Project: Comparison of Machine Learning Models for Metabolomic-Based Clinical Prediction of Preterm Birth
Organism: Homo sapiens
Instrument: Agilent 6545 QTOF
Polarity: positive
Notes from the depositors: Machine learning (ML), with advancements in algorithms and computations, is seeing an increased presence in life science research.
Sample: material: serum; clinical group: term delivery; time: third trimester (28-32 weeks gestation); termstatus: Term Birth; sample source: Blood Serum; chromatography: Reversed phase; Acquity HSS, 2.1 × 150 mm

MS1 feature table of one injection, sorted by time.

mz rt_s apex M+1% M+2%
206.138 76 9.6e2 - -
269.158 76 9.5e2 - -
218.137 76 9.4e2 - -
172.040 76 8.6e2 - -
214.068 77 3.6e3 - -
268.139 77 1.9e3 - -
236.998 77 1.6e3 - -
210.111 77 1.5e3 - -
233.099 77 1.2e3 - -
242.138 77 1.4e3 - -
307.185 77 1.1e3 - -
156.138 78 6.8e3 11 -
291.069 78 3.5e3 13 -
229.068 78 3.3e3 - -
159.063 78 2.2e3 - -
245.099 78 1.4e3 - -
176.065 79 1.3e3 - -
174.998 79 1.1e3 - -
184.058 79 1.6e3 - -
115.075 79 1.0e3 - -
234.999 80 1.1e3 - -
176.029 80 8.8e2 - -
193.973 80 1.5e3 - -
200.089 81 5.4e3 9 -
213.036 81 3.2e3 - -
337.040 81 1.4e3 - -
244.993 81 2.9e3 - -
365.140 81 1.1e3 - -
167.079 83 1.1e3 - -
244.079 84 1.9e3 - -
201.073 84 1.5e3 - -
228.084 85 2.1e3 - -
224.127 85 9.7e2 - -
137.019 85 1.1e3 - -
168.063 86 2.3e3 - -
269.053 86 1.2e3 - -
172.058 86 6.6e3 - -
97.969 86 1.2e3 - -
112.530 86 9.8e2 - -
192.979 86 1.8e3 - -
193.997 86 1.1e3 - -
117.054 86 1.1e3 - -
188.000 87 1.2e3 - -
86.517 87 1.8e3 - -
225.059 87 1.4e3 - -
141.958 88 5.5e3 - -
157.083 89 1.6e3 - -
175.059 89 1.3e3 - -
277.146 90 1.4e3 - -
162.997 90 1.3e3 - -
249.027 90 1.2e3 - -
154.047 90 6.8e3 - -
243.083 90 2.8e3 - -
176.029 90 1.4e3 - -
327.190 90 1.0e3 - -
250.104 92 4.4e3 - -
216.054 92 2.1e3 - -
251.074 92 9.5e2 - -
316.135 92 5.8e3 13 -
154.084 92 5.7e3 - -
285.178 92 1.9e3 17 -
339.095 92 1.1e3 - -
280.091 92 9.2e2 - -
247.048 93 1.0e3 - -
274.094 93 9.3e2 - -
329.141 93 9.3e2 - -
175.118 93 9.0e2 - -
232.026 93 8.9e2 - -
432.236 93 9.4e2 - -
189.007 94 2.5e3 - -
262.096 94 1.3e3 - -
164.920 94 1.2e3 - -
254.109 94 1.2e3 - -
393.189 94 9.3e2 - -
366.142 94 1.1e3 - -
191.022 95 1.4e3 - -
282.190 95 8.8e2 - -
320.157 95 6.0e3 14 -
109.076 95 1.5e3 - -
311.131 95 1.5e3 - -
163.047 95 1.5e3 - -
155.081 96 6.7e3 8 -
108.042 96 3.3e3 - -
128.070 96 2.9e3 - -
232.129 96 2.3e3 - -
86.060 96 1.4e3 - -
148.096 96 2.8e3 - -
260.112 96 1.1e3 - -
98.060 96 8.8e2 - -
190.107 97 1.7e3 - -
242.099 97 9.5e2 - -
212.089 97 3.8e3 10 -
170.078 97 3.1e3 - -
136.040 97 1.0e3 - -
289.150 97 5.1e3 - -
124.075 97 1.5e3 - -
155.118 97 1.2e3 - -
182.079 98 2.9e3 - -
183.085 98 1.3e3 - -
167.079 98 1.8e3 - -
